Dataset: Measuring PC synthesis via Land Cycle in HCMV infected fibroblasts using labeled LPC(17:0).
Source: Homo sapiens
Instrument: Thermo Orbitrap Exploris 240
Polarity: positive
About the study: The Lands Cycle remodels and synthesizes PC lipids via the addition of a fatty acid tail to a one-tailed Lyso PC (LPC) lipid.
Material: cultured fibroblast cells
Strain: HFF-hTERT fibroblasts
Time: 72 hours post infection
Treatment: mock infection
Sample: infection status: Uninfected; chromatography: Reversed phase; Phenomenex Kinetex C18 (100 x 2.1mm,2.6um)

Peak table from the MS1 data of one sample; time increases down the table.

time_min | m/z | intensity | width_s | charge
9.34 | 701.413 | 4.3e4 | 4 | -
9.37 | 781.553 | 1.1e5 | 5 | -
9.37 | 399.338 | 3.9e4 | 32 | -
9.38 | 676.661 | 4.4e5 | 4 | 1
9.38 | 658.650 | 3.1e5 | 4 | 1
9.38 | 288.922 | 1.3e5 | 347 | -
9.38 | 583.566 | 8.6e4 | 4 | 1
9.38 | 854.699 | 4.2e4 | 16 | -
9.38 | 462.147 | 4.1e4 | 10 | -
9.39 | 605.548 | 1.2e5 | 4 | 1
9.39 | 743.541 | 8.7e4 | 6 | -
9.39 | 778.786 | 7.5e4 | 4 | -
9.39 | 653.572 | 6.1e4 | 5 | -
9.39 | 692.619 | 5.2e4 | 4 | -
9.39 | 832.704 | 4.2e4 | 8 | -
9.39 | 734.702 | 4.1e4 | 5 | -
9.40 | 509.456 | 3.5e5 | 5 | 1
9.40 | 697.609 | 1.6e5 | 6 | -
9.40 | 691.527 | 1.3e5 | 5 | 1
9.40 | 684.686 | 7.1e4 | 3 | -
9.40 | 803.778 | 6.7e4 | 3 | -
9.40 | 752.677 | 6.6e4 | 6 | -
9.40 | 420.219 | 4.8e4 | 51 | -
9.40 | 327.290 | 4.0e4 | 3 | -
9.41 | 1300.124 | 8.2e4 | 4 | 1
9.41 | 401.184 | 4.2e4 | 11 | -
9.41 | 831.701 | 4.0e4 | 4 | -
9.41 | 443.185 | 3.9e4 | 18 | -
9.41 | 794.687 | 3.9e4 | 14 | -
9.43 | 663.532 | 4.4e5 | 4 | 1
9.43 | 715.546 | 4.0e5 | 4 | 1
9.43 | 770.704 | 2.7e5 | 6 | 1
9.43 | 669.614 | 2.6e5 | 3 | -
9.43 | 625.577 | 2.2e5 | 5 | 1
9.43 | 686.611 | 1.2e5 | 4 | 1
9.43 | 691.565 | 1.1e5 | 6 | 1
9.43 | 656.618 | 1.1e5 | 3 | 1
9.43 | 685.616 | 1.1e5 | 10 | -
9.43 | 1037.837 | 9.9e4 | 4 | 1
9.43 | 724.681 | 9.0e4 | 4 | -
9.43 | 1267.171 | 9.0e4 | 3 | 1
9.43 | 732.535 | 8.1e4 | 4 | 1
9.43 | 777.516 | 7.7e4 | 4 | 1
9.43 | 709.529 | 7.1e4 | 4 | -
9.43 | 769.708 | 5.3e4 | 6 | -
9.43 | 845.503 | 4.6e4 | 3 | -
9.43 | 814.713 | 4.4e4 | 4 | -
9.43 | 704.692 | 4.1e4 | 4 | -
9.44 | 698.665 | 3.2e5 | 4 | 1
9.44 | 783.534 | 1.4e5 | 4 | 1
9.44 | 784.720 | 1.3e5 | 5 | 1
9.44 | 705.517 | 1.3e5 | 6 | 1
9.44 | 830.699 | 6.8e4 | 13 | -
9.44 | 435.322 | 6.1e4 | 4 | -
9.44 | 620.561 | 5.7e4 | 4 | -
9.44 | 503.414 | 5.4e4 | 9 | -
9.44 | 1023.748 | 4.8e4 | 4 | -
9.44 | 878.745 | 4.6e4 | 8 | -
9.44 | 773.505 | 4.4e4 | 3 | -
9.44 | 851.521 | 4.3e4 | 4 | -
9.44 | 735.573 | 4.2e4 | 5 | -
9.44 | 426.343 | 4.0e4 | 13 | -
9.45 | 713.548 | 5.1e4 | 3 | -
9.45 | 412.189 | 4.3e4 | 17 | -
9.46 | 665.569 | 5.1e4 | 58 | -
9.46 | 928.760 | 5.1e4 | 9 | -
9.47 | 846.293 | 1.4e5 | 4 | 1
9.47 | 635.653 | 4.5e4 | 4 | -
9.49 | 674.643 | 1.9e5 | 4 | 1
9.49 | 753.781 | 1.6e5 | 4 | 1
9.49 | 872.709 | 7.2e4 | 14 | 1
9.50 | 904.760 | 4.6e4 | 20 | -
9.53 | 700.658 | 6.4e4 | 4 | 1
9.53 | 779.797 | 5.1e4 | 4 | -
9.54 | 678.676 | 2.1e5 | 5 | 1
9.55 | 664.660 | 2.0e5 | 4 | 1
9.55 | 646.650 | 1.6e5 | 4 | 1
9.55 | 686.642 | 9.5e4 | 4 | 1
9.55 | 765.781 | 8.3e4 | 4 | 1
9.55 | 899.729 | 7.3e4 | 11 | 1
9.55 | 780.708 | 6.2e4 | 12 | -
9.55 | 903.756 | 4.0e4 | 14 | -
9.57 | 898.726 | 7.4e4 | 17 | -
9.57 | 696.614 | 6.0e4 | 8 | -
9.59 | 842.246 | 4.6e4 | 4 | 2
9.64 | 703.585 | 4.0e5 | 5 | 1
9.64 | 509.456 | 1.0e5 | 6 | -
9.64 | 537.488 | 6.7e4 | 4 | -
9.64 | 725.641 | 4.9e4 | 4 | -
9.65 | 768.708 | 2.7e5 | 4 | 1
9.65 | 740.677 | 2.1e5 | 6 | 1
9.66 | 856.720 | 6.2e4 | 6 | 1
9.66 | 740.712 | 5.6e4 | 4 | 1
9.70 | 699.594 | 4.8e4 | 11 | -
9.70 | 767.797 | 4.2e4 | 4 | -
9.71 | 666.676 | 1.8e5 | 5 | 1
9.71 | 688.658 | 5.2e4 | 4 | 1
9.75 | 692.692 | 5.4e4 | 4 | 1
9.79 | 678.676 | 1.0e5 | 4 | 1
9.79 | 660.665 | 7.3e4 | 4 | 1
9.79 | 700.657 | 4.8e4 | 4 | -
9.82 | 920.311 | 9.1e4 | 4 | 1
9.86 | 660.614 | 9.3e4 | 62 | -
9.86 | 482.428 | 5.4e4 | 5 | -
9.86 | 780.708 | 4.1e4 | 7 | -
9.87 | 740.676 | 3.9e5 | 5 | 1
9.87 | 509.456 | 2.2e5 | 5 | 1
9.87 | 725.640 | 1.3e5 | 4 | -
9.87 | 719.559 | 8.0e4 | 4 | 1
9.87 | 538.491 | 5.6e4 | 5 | -
9.87 | 771.572 | 5.5e4 | 6 | -
9.87 | 732.723 | 3.9e4 | 3 | -
9.88 | 754.728 | 1.4e5 | 5 | 1
9.88 | 635.597 | 1.1e5 | 5 | -
9.89 | 675.590 | 1.2e5 | 4 | 1
9.89 | 537.488 | 9.7e4 | 5 | -
9.90 | 670.633 | 9.5e4 | 5 | 1
9.90 | 687.677 | 5.3e4 | 4 | 1
9.91 | 636.600 | 5.3e4 | 6 | -
9.92 | 724.717 | 5.4e4 | 4 | 1
9.93 | 680.692 | 6.9e4 | 4 | 1
9.94 | 661.617 | 5.1e4 | 40 | -
10.00 | 616.603 | 8.8e4 | 4 | 1
10.01 | 724.646 | 5.0e4 | 6 | -
10.05 | 916.264 | 4.6e4 | 4 | 2
10.09 | 618.618 | 1.0e5 | 3 | 1
10.09 | 1409.947 | 4.9e4 | 7 | 1
10.10 | 1404.990 | 8.0e4 | 8 | 1
10.11 | 687.677 | 7.9e4 | 5 | 1
10.11 | 788.797 | 4.8e4 | 3 | -
10.14 | 766.708 | 5.6e4 | 7 | 1
10.15 | 731.616 | 2.4e5 | 6 | 1
10.15 | 995.331 | 4.9e4 | 3 | 1
10.15 | 994.330 | 4.6e4 | 3 | -
10.16 | 728.667 | 1.2e5 | 6 | -
10.17 | 383.331 | 7.2e4 | 6 | 1
10.20 | 1128.315 | 4.1e5 | 4 | 1
10.21 | 912.765 | 4.4e4 | 13 | -
10.24 | 630.619 | 2.0e5 | 4 | 1
10.26 | 1419.006 | 1.4e5 | 8 | 1
10.26 | 1423.963 | 7.5e4 | 8 | -
10.26 | 952.773 | 6.3e4 | 3 | 2
10.26 | 1425.970 | 3.9e4 | 4 | -
10.30 | 1424.966 | 6.7e4 | 11 | -
10.32 | 632.635 | 6.2e4 | 5 | -
10.33 | 633.637 | 4.2e4 | 3 | -
10.33 | 663.630 | 4.0e4 | 5 | -
10.34 | 796.739 | 3.1e5 | 5 | 1
10.34 | 768.708 | 2.2e5 | 4 | 1
10.34 | 537.488 | 7.8e4 | 5 | 1
10.34 | 753.673 | 6.4e4 | 6 | -
10.34 | 782.759 | 5.9e4 | 4 | 1
10.34 | 703.621 | 5.4e4 | 4 | -
10.34 | 704.625 | 4.0e4 | 4 | -
10.35 | 731.616 | 3.6e5 | 6 | 1
10.35 | 752.749 | 4.1e4 | 6 | 1
10.36 | 698.667 | 5.6e4 | 6 | 1
10.36 | 1446.025 | 5.5e4 | 9 | -
10.37 | 708.723 | 4.1e4 | 4 | -
10.42 | 1445.021 | 4.8e4 | 11 | -
10.43 | 1439.986 | 4.5e4 | 8 | -
10.44 | 1433.021 | 1.2e5 | 9 | 1
10.44 | 1437.978 | 8.0e4 | 11 | -
10.46 | 479.519 | 5.2e4 | 4 | -
10.47 | 1438.982 | 7.7e4 | 9 | -
10.47 | 644.634 | 4.9e4 | 3 | 1
10.47 | 1459.960 | 4.1e4 | 11 | 1
10.49 | 1203.335 | 4.3e5 | 4 | 1
10.49 | 1202.334 | 3.4e5 | 5 | -
10.50 | 822.755 | 5.3e4 | 8 | -
10.52 | 738.661 | 6.2e4 | 7 | 1
10.54 | 896.746 | 6.9e4 | 4 | 1
10.55 | 812.655 | 7.8e4 | 4 | 1
10.59 | 764.676 | 1.0e5 | 8 | 1
10.60 | 1447.037 | 1.2e5 | 10 | 1
10.60 | 848.770 | 9.2e4 | 9 | 1
10.60 | 1451.994 | 6.2e4 | 10 | 1
10.67 | 632.634 | 6.6e4 | 4 | 1
10.67 | 660.570 | 6.4e4 | 4 | 1
10.67 | 744.663 | 5.1e4 | 4 | -
10.68 | 838.786 | 2.8e5 | 4 | 1
10.68 | 759.647 | 7.5e4 | 6 | -
10.71 | 836.770 | 5.7e4 | 8 | -
10.72 | 752.676 | 8.8e4 | 7 | 1
10.73 | 790.692 | 7.9e4 | 12 | 1
10.73 | 837.774 | 5.2e4 | 9 | -
10.77 | 1277.354 | 4.2e5 | 4 | 1
10.77 | 874.786 | 7.1e4 | 20 | -
10.77 | 886.787 | 4.2e4 | 8 | 1
10.78 | 1276.353 | 2.9e5 | 4 | -
10.78 | 1461.053 | 5.1e4 | 11 | 1
10.78 | 802.692 | 4.0e4 | 9 | 1
10.81 | 838.786 | 3.8e5 | 6 | 1
10.81 | 759.648 | 1.6e5 | 6 | 1
10.83 | 778.692 | 1.7e5 | 9 | 1
10.83 | 824.770 | 1.2e5 | 7 | -
10.84 | 862.786 | 1.8e5 | 8 | 1
10.84 | 825.774 | 1.1e5 | 6 | 1
10.84 | 796.739 | 6.6e4 | 7 | -
10.84 | 783.647 | 5.8e4 | 9 | 1
